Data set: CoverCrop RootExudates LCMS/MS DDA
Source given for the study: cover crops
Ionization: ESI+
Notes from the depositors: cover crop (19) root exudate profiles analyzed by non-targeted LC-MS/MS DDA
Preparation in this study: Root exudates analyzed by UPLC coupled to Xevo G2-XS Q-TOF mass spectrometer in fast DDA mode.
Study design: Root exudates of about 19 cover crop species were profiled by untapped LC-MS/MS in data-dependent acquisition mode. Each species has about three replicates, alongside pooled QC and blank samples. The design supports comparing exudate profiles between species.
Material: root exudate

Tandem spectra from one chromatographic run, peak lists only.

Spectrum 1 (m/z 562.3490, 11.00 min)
	111.046:63
	117.093:87
	117.099:71
	159.142:74
	253.978:86
	273.176:79
	285.206:65
	327.250:100
	439.832:67
	457.821:57
	470.744:53
	480.167:69
	481.181:94
	517.293:68
	545.368:57

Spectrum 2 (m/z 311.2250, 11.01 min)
	93.068:27
	95.057:38
	95.093:49
	125.127:28
	135.048:100
	147.052:28
	160.086:24
	161.065:21
	161.092:22
	161.106:33
	177.052:19
	198.126:24
	212.159:30
	213.156:28
	224.053:30
	225.043:27
	230.159:20
	230.171:27
	242.155:24
	253.146:31
	268.170:20
	287.124:22

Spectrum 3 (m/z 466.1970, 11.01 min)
	224.943:23
	224.961:3
	361.268:3
	385.178:100
	422.232:80
	423.244:13

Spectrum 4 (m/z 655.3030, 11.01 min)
	181.031:3
	182.059:4
	222.139:2
	227.135:3
	273.089:3
	293.220:2
	296.191:11
	365.177:2
	369.170:4
	369.188:12
	370.190:2
	430.362:3
	487.130:3
	534.675:3
	543.191:30
	544.189:9
	550.389:3
	573.360:2
	599.257:100
	600.260:20

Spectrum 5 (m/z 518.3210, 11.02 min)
	74.069:7
	189.049:9
	203.063:10
	209.121:6
	232.076:27
	305.961:8
	311.026:13
	340.231:7
	367.094:10
	374.093:8
	394.124:7
	395.135:97
	395.158:13
	396.129:9
	397.140:100
	436.146:9
	438.163:15
	459.319:23
	483.292:7
	485.424:6
	486.147:11
	493.358:9

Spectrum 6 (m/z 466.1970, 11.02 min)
	224.943:28
	384.259:2
	385.180:100
	386.190:3
	422.234:84
	423.223:3
	423.239:11

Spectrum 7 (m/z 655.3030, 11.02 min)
	102.063:3
	160.143:4
	299.256:4
	313.117:4
	369.175:3
	369.191:8
	370.185:4
	387.077:3
	414.068:3
	474.195:3
	511.134:3
	528.017:3
	543.193:23
	544.193:16
	545.445:4
	557.790:4
	574.256:3
	583.055:4
	599.250:100
	600.259:41
	600.280:8
	614.040:3

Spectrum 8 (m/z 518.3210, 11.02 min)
	81.040:21
	121.102:10
	200.126:12
	232.072:11
	265.116:10
	313.052:12
	394.119:12
	395.131:75
	395.155:17
	397.128:89
	397.144:100
	411.752:14
	436.150:10
	436.162:21
	436.255:15
	438.128:12
	438.156:11
	438.174:24
	455.402:17
	461.230:9
	477.274:14
	502.435:18

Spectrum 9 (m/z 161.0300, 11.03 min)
	77.034:16
	77.041:73
	79.058:50
	89.044:69
	90.046:100
	91.050:8
	91.057:13
	101.040:11
	102.048:10
	103.053:25
	103.062:18
	105.077:11
	107.050:9
	116.054:8
	117.031:7
	118.042:100
	119.038:12
	119.045:19
	119.052:13
	119.997:6
	129.070:13
	133.063:41

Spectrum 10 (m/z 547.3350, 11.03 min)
	142.086:11
	147.099:16
	164.109:12
	215.144:12
	224.944:15
	233.079:13
	253.172:13
	263.150:14
	363.914:12
	373.236:13
	403.231:14
	424.151:12
	444.344:17
	445.198:12
	445.222:27
	453.278:12
	501.202:22
	508.299:15
	518.329:15
	519.334:11
	524.344:12
	547.333:100

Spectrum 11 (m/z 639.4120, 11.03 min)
	114.093:21
	133.092:38
	144.081:58
	164.109:24
	172.110:19
	241.214:19
	330.118:84
	352.279:23
	436.887:19
	475.329:22
	475.532:33
	479.308:21
	491.808:22
	500.318:27
	505.324:38
	582.502:23
	600.885:30
	606.393:22
	606.888:66
	616.065:21
	625.745:31
	639.403:100

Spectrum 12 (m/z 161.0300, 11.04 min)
	77.040:39
	79.054:16
	89.040:27
	90.043:9
	90.047:10
	90.052:26
	91.056:12
	92.026:4
	101.047:6
	102.043:5
	103.058:28
	105.069:7
	107.071:5
	115.050:5
	117.062:5
	117.072:5
	118.042:100
	131.074:4
	133.067:10
	134.071:4
	146.036:5
	146.086:7

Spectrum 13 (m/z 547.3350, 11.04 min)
	112.114:68
	121.105:94
	140.071:56
	187.133:48
	193.127:48
	254.127:87
	267.060:56
	395.246:71
	395.717:45
	403.152:50
	405.451:56
	417.225:47
	417.260:58
	434.109:48
	445.227:60
	461.289:56
	466.452:45
	469.753:100
	490.208:77
	519.379:47
	530.249:84
	530.360:53

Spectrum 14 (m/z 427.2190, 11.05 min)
	109.107:3
	167.105:100
	168.110:5
	171.001:9
	171.011:6
	189.017:37
	190.019:4
	219.117:2
	227.041:4
	288.348:3
	297.297:2
	301.141:79
	301.165:7
	302.145:5
	315.120:87
	316.120:9
	385.173:5
	386.161:2
	386.182:29
	386.195:12
	387.181:10
	387.259:2

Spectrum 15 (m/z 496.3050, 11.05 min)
	83.085:30
	85.105:30
	109.111:37
	117.088:30
	121.098:30
	131.066:88
	132.989:30
	143.163:40
	211.085:34
	212.089:53
	214.126:35
	219.099:100
	276.323:49
	280.077:36
	287.250:38
	330.042:34
	334.683:35
	347.216:42
	367.248:38
	380.213:38
	388.673:62
	448.324:31

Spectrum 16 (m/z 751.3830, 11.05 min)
	669.441:1
	680.726:1
	751.389:100

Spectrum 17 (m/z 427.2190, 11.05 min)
	100.119:3
	167.103:52
	167.111:33
	167.121:7
	171.004:11
	171.016:10
	189.015:29
	189.027:8
	223.158:6
	283.149:5
	295.135:4
	301.144:100
	301.160:14
	302.146:6
	315.120:72
	315.139:17
	316.122:20
	371.246:4
	385.175:4
	386.184:63
	387.170:22
	388.192:4

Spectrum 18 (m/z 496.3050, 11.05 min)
	89.063:59
	117.094:39
	133.089:54
	156.134:44
	177.025:37
	207.120:57
	217.084:63
	219.100:100
	219.110:41
	228.175:45
	267.240:46
	289.727:70
	291.165:43
	321.273:47
	342.021:40
	342.851:37
	414.230:57
	420.262:68
	452.289:52
	455.257:46
	464.416:37
	475.486:39

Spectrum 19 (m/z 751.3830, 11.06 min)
	473.047:1
	627.070:1
	751.389:100

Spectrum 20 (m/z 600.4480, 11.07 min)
	89.065:12
	117.091:4
	133.086:9
	177.111:10
	177.117:6
	221.145:5
	257.252:6
	265.994:4
	279.184:4
	280.012:6
	280.022:4
	314.308:7
	415.256:5
	432.188:8
	436.433:7
	461.333:4
	478.178:100
	479.167:4
	479.186:8
	485.792:4
	520.252:4
	578.356:5

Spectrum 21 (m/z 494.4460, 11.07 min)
	494.472:100

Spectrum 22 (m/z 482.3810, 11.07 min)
	81.071:8
	87.051:17
	89.059:61
	133.088:100
	135.111:7
	172.106:8
	173.064:7
	177.113:27
	178.091:7
	187.025:7
	214.268:18
	277.182:8
	283.160:13
	299.094:16
	385.179:30
	392.656:10
	395.254:7
	416.220:7
	442.340:7
	465.378:15
	465.808:11
	478.664:8

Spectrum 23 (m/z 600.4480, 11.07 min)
	85.109:5
	89.064:13
	133.086:9
	133.094:11
	157.126:7
	177.113:5
	204.148:5
	251.987:5
	252.002:6
	257.247:7
	265.998:7
	432.178:7
	459.328:8
	460.341:6
	478.176:100
	479.182:10
	499.169:5
	513.340:6
	541.284:5
	560.297:6
	585.464:5
	591.903:7

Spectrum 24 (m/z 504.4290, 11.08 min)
	95.089:64
	123.085:29
	131.087:31
	291.049:36
	361.285:29
	392.160:29
	403.388:33
	406.334:30
	410.237:40
	422.152:30
	422.178:31
	422.228:40
	423.145:28
	425.306:38
	438.220:36
	456.410:45
	462.171:50
	463.215:42
	464.298:35
	464.322:100
	486.471:31
	487.317:37

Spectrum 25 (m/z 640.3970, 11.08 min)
	100.113:24
	102.071:23
	103.076:38
	171.108:24
	179.153:25
	203.177:21
	265.173:34
	306.154:29
	324.290:23
	354.150:21
	464.328:34
	516.070:26
	545.433:21
	559.076:21
	569.366:20
	583.358:23
	585.515:100
	588.432:42
	612.440:25
	622.370:27
	622.893:41

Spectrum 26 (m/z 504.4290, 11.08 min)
	100.115:31
	127.015:58
	142.951:38
	146.082:100
	217.130:32
	288.201:40
	304.743:34
	327.215:31
	335.260:52
	359.244:31
	379.796:40
	381.166:74
	410.819:91
	424.174:33
	431.280:100
	436.290:34
	443.327:35
	446.274:46
	453.780:40
	460.186:76
	465.271:47
	468.468:54

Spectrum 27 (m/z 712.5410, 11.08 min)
	57.036:2
	211.207:2
	243.140:2
	305.092:2
	314.180:2
	348.761:3
	356.210:2
	373.745:2
	375.132:2
	416.304:2
	468.298:2
	578.456:2
	618.378:2
	639.393:2
	641.735:4
	644.874:3
	654.559:2
	670.401:2
	696.197:2
	705.224:3
	706.483:5
	712.546:100

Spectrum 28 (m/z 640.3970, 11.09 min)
	89.063:89
	101.104:73
	109.846:41
	133.085:63
	171.125:37
	174.105:34
	303.192:34
	305.149:40
	335.259:34
	363.185:40
	422.149:34
	442.373:40
	445.289:38
	549.839:43
	556.191:48
	600.329:37
	601.293:40
	601.662:37
	612.372:100
	629.204:83
	630.358:94
	640.406:97

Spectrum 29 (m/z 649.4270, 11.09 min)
	213.124:43
	260.084:40
	291.237:41
	564.359:66
	566.403:100
	607.409:40
	631.270:70

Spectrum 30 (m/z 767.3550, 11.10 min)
	462.547:1
	495.976:1
	548.328:1
	591.285:1
	621.418:1
	668.384:1
	682.602:1
	689.316:1
	704.050:1
	739.427:1
	767.364:100

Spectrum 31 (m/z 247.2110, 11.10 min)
	67.054:20
	79.057:70
	81.071:36
	91.050:16
	91.056:60
	93.070:74
	95.087:20
	105.068:24
	107.085:37
	108.084:13
	121.101:24
	121.109:23
	124.087:100
	125.090:9
	125.102:30
	135.107:17
	135.120:23
	147.118:12
	148.091:27
	189.114:13
	207.030:38
	231.082:9

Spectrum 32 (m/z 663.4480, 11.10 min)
	139.067:59
	184.087:54
	185.125:54
	243.039:57
	244.230:87
	245.129:45
	265.052:55
	265.107:54
	305.166:57
	396.255:64
	405.250:64
	410.744:45
	469.206:45
	488.209:80
	489.303:46
	501.307:50
	546.167:61
	577.288:84
	604.991:45
	608.418:100
	619.938:93
	622.267:57

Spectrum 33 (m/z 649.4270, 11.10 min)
	404.264:100

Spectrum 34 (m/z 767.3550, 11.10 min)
	89.063:1
	159.144:1
	209.145:1
	419.254:1
	424.693:1
	472.748:1
	491.056:1
	588.241:1
	687.066:1
	695.988:1
	709.321:1
	753.284:1
	756.215:1
	759.693:1
	759.924:1
	767.361:100

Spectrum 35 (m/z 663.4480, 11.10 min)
	211.034:58
	301.077:46
	338.247:44
	385.362:44
	393.260:38
	401.713:46
	426.216:46
	449.661:40
	463.994:57
	477.269:39
	488.195:39
	488.212:42
	513.348:46
	541.009:38
	543.438:63
	582.307:100
	615.398:69
	617.312:40
	619.407:39
	627.382:38
	646.440:40
	658.129:43

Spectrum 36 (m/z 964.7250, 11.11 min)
	115.076:4
	117.090:23
	117.096:8
	175.137:33
	176.136:3
	233.172:8
	233.183:5
	291.212:8
	314.857:3
	349.246:3
	349.258:4
	349.274:7
	350.270:3
	387.742:3
	465.349:3
	581.432:5
	628.401:4
	823.448:5
	936.637:3
	947.703:8
	948.690:3
	964.715:100

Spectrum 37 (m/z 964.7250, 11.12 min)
	101.097:3
	117.093:14
	131.057:2
	175.134:21
	175.147:3
	233.176:13
	234.176:2
	291.221:6
	349.257:2
	349.278:4
	407.311:3
	408.311:2
	523.391:2
	525.408:3
	709.337:2
	840.218:2
	926.433:2
	944.815:4
	947.700:3
	948.067:2
	956.512:2
	964.719:100

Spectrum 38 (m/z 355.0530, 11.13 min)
	67.055:5
	93.072:11
	107.085:7
	109.107:13
	151.076:6
	163.149:5
	165.126:5
	175.149:4
	180.064:6
	187.087:16
	208.170:5
	213.236:5
	225.160:5
	227.144:9
	234.190:10
	250.974:9
	267.000:100
	268.011:18
	314.258:8
	320.112:6
	337.141:5
	338.006:7

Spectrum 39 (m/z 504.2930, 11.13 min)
	57.035:46
	137.110:56
	148.050:54
	163.112:56
	191.046:58
	208.213:71
	339.138:36
	376.251:36
	384.201:36
	388.309:44
	394.228:42
	405.404:43
	411.276:36
	422.152:100
	423.166:53
	438.202:47
	446.308:47
	456.294:42
	460.205:38
	463.276:47
	486.341:39
	502.049:36

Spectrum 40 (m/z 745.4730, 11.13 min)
	131.038:1
	195.002:3
	296.210:2
	376.957:1
	379.164:1
	395.370:1
	396.356:1
	401.169:1
	433.256:2
	555.633:1
	566.320:1
	573.473:2
	628.841:1
	635.494:1
	640.422:1
	649.454:10
	665.441:1
	665.458:1
	705.920:2
	724.139:1
	728.492:1
	745.481:100

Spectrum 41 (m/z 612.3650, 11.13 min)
	83.046:54
	128.076:95
	133.089:86
	228.193:50
	241.226:54
	273.032:52
	279.073:61
	297.034:55
	439.202:82
	444.815:54
	446.832:55
	469.289:54
	477.444:59
	495.283:55
	501.414:48
	504.296:50
	530.247:50
	549.439:66
	554.356:55
	565.354:100
	591.033:59
	596.390:57

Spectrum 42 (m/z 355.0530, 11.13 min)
	108.026:8
	149.134:8
	155.006:7
	161.072:8
	171.108:11
	179.113:12
	189.125:7
	193.152:9
	207.110:10
	209.130:8
	225.078:16
	228.125:17
	229.111:9
	254.874:42
	266.994:61
	267.008:100
	268.005:16
	288.092:10
	315.242:17
	337.218:18
	339.030:9
	355.053:8

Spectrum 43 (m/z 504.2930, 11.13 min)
	179.141:50
	185.996:48
	208.093:61
	248.975:43
	270.158:71
	275.950:48
	311.138:46
	346.239:59
	374.677:80
	378.365:77
	394.349:52
	396.709:86
	438.202:45
	445.393:64
	447.154:89
	464.296:64
	475.805:100
	489.048:50
	495.807:45
	500.487:50

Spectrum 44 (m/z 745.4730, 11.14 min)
	116.087:1
	133.089:1
	176.995:1
	195.006:4
	248.817:1
	259.166:2
	295.202:1
	522.904:1
	595.286:1
	608.496:1
	649.422:1
	649.452:4
	650.466:2
	662.222:1
	665.424:2
	673.368:1
	673.515:2
	697.765:1
	710.513:1
	722.436:1
	723.974:1
	745.479:100

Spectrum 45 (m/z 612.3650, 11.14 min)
	174.140:25
	217.127:25
	253.154:21
	282.159:23
	299.035:45
	340.277:28
	357.065:23
	385.170:49
	385.179:100
	401.249:21
	461.793:41
	482.160:27
	501.237:25
	510.318:23
	540.466:25
	549.421:24
	557.326:24
	570.279:32
	571.366:40
	576.538:22
	595.245:27
	595.349:59

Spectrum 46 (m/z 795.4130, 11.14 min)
	135.074:1
	373.234:1
	524.202:1
	767.098:1
	768.497:1
	772.776:1
	795.415:100

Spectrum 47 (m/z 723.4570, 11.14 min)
	89.058:38
	103.078:78
	147.129:28
	177.111:51
	179.124:40
	208.225:74
	265.121:51
	301.270:39
	348.955:36
	365.167:63
	371.169:33
	377.202:44
	427.170:41
	445.161:32
	524.072:29
	612.448:28
	627.462:88
	627.482:43
	628.484:29
	644.491:100
	644.529:41
	683.890:33

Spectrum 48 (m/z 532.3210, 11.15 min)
	165.122:16
	169.091:16
	195.158:23
	211.104:48
	247.025:18
	254.253:14
	261.217:21
	276.093:16
	281.125:36
	291.203:16
	359.208:15
	388.710:15
	415.207:17
	487.162:20
	496.310:15
	496.332:100
	496.830:19
	504.653:25
	505.295:18
	510.653:17
	520.450:22
	528.333:19

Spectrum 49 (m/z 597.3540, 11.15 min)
	109.101:55
	115.079:54
	160.121:33
	209.046:37
	255.160:37
	318.221:46
	331.232:100
	376.231:34
	439.229:48
	457.247:38
	483.160:93
	486.387:50
	490.653:55
	500.344:43
	503.059:59
	509.313:35
	520.139:40
	532.351:48
	556.253:41
	557.384:49
	569.871:35
	593.624:65

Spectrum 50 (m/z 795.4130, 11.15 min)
	518.349:1
	614.768:1
	782.759:1
	787.041:1
	795.415:100

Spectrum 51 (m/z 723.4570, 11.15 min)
	89.061:1
	210.128:1
	257.250:1
	358.185:2
	383.929:1
	447.250:1
	452.755:2
	516.465:1
	518.987:1
	561.962:2
	594.766:1
	627.468:2
	632.212:1
	644.523:3
	649.975:1
	667.118:1
	670.135:1
	680.692:1
	683.399:1
	696.103:2
	715.881:2
	723.467:100

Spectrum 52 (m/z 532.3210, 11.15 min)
	95.093:18
	109.103:13
	142.945:24
	233.075:10
	250.118:9
	255.133:20
	278.148:22
	282.118:13
	292.149:9
	347.230:11
	357.275:17
	385.168:12
	395.122:12
	448.291:18
	450.338:9
	468.314:11
	488.387:11
	492.227:12
	496.325:100
	497.330:20
	503.317:11
	513.907:10

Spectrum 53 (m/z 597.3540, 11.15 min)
	199.097:43
	257.254:65
	261.037:51
	263.098:98
	271.269:54
	302.150:40
	330.109:65
	345.988:38
	357.175:45
	370.239:46
	395.102:38
	419.098:40
	430.350:45
	493.314:63
	527.769:74
	528.390:57
	533.370:65
	539.202:100
	561.336:58
	570.353:40
	585.851:71
	588.940:72

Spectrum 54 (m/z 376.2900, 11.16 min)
	73.051:86
	96.061:87
	136.108:29
	143.083:38
	143.089:36
	160.045:39
	181.056:46
	189.094:26
	212.204:63
	249.059:30
	249.147:30
	257.194:29
	268.994:62
	271.003:32
	275.089:33
	333.250:40
	335.147:30
	335.246:100
	341.164:34
	358.070:60
	358.212:62
	359.064:34

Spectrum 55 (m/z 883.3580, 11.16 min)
	182.085:4
	281.102:3
	281.115:1
	282.098:1
	521.937:2
	574.758:2
	651.361:1
	712.310:2
	752.475:1
	754.801:2
	786.914:1
	790.104:1
	793.264:1
	797.828:2
	807.411:1
	821.886:1
	841.311:2
	844.625:1
	866.964:2
	873.351:1
	880.730:1
	883.362:100

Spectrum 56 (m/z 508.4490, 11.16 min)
	59.051:13
	110.063:40
	111.044:32
	128.070:90
	143.091:23
	146.082:32
	166.120:14
	210.152:19
	211.152:21
	219.122:21
	242.219:16
	273.123:16
	326.239:15
	372.294:16
	385.182:24
	406.339:16
	426.392:100
	427.401:27
	442.319:25
	467.251:18
	467.327:39
	491.481:38

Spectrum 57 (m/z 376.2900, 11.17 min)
	85.104:19
	90.977:23
	93.071:20
	119.082:18
	155.149:35
	162.986:38
	179.043:18
	193.104:27
	196.128:29
	219.080:23
	223.113:27
	250.187:20
	254.191:22
	269.007:18
	273.037:20
	276.119:18
	291.839:23
	295.183:36
	335.231:100
	349.296:20
	358.073:20
	358.305:28

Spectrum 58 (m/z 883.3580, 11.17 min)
	155.075:4
	221.152:2
	232.133:2
	367.223:3
	448.243:2
	505.202:1
	537.486:3
	582.343:2
	637.049:2
	668.763:3
	711.275:1
	743.197:2
	757.848:1
	764.500:2
	778.501:1
	789.713:2
	797.798:2
	842.151:3
	853.772:2
	865.304:2
	866.489:2
	883.355:100

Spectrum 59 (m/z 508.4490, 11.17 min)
	82.069:52
	110.059:46
	111.048:47
	128.071:49
	128.078:100
	196.094:35
	210.154:73
	227.120:40
	227.197:44
	255.106:30
	336.170:39
	343.125:39
	377.048:60
	379.214:41
	385.815:43
	397.240:33
	426.383:39
	426.403:80
	427.407:68
	436.235:35
	467.225:42
	469.259:39

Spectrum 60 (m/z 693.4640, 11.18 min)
	101.060:1
	117.091:1
	159.107:1
	175.133:1
	196.100:1
	196.132:1
	266.126:1
	268.990:1
	329.160:1
	372.681:1
	438.923:1
	451.324:1
	529.888:1
	545.267:1
	567.826:1
	575.957:1
	614.356:2
	635.289:1
	647.292:1
	669.384:1
	675.554:1
	693.474:100

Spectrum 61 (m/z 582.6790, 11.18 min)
	210.144:32
	221.061:100
	235.086:34
	295.104:32
	332.215:37
	341.162:39
	374.962:34
	385.151:34
	413.112:35
	413.231:39
	417.680:50
	457.255:36
	477.841:42
	497.811:51
	502.151:43
	522.830:42
	540.360:59
	542.256:50
	542.982:49
	547.366:85
	565.363:42
	570.644:34

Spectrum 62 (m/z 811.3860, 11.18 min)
	117.097:1
	385.180:1
	386.256:1
	469.345:1
	471.308:2
	500.519:2
	583.920:1
	588.189:1
	612.079:2
	640.044:1
	670.039:2
	672.829:1
	697.052:3
	730.964:1
	751.365:1
	753.475:2
	771.461:1
	777.514:1
	789.582:1
	793.667:2
	804.963:2
	811.388:100

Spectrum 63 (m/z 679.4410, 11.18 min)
	73.064:1
	147.098:2
	177.105:2
	179.049:2
	324.131:2
	340.081:1
	442.024:2
	471.172:1
	477.318:2
	489.367:2
	511.356:1
	528.800:1
	533.349:1
	561.333:1
	583.496:3
	584.253:1
	585.622:3
	619.426:4
	623.131:2
	652.420:3
	670.932:2
	679.446:100
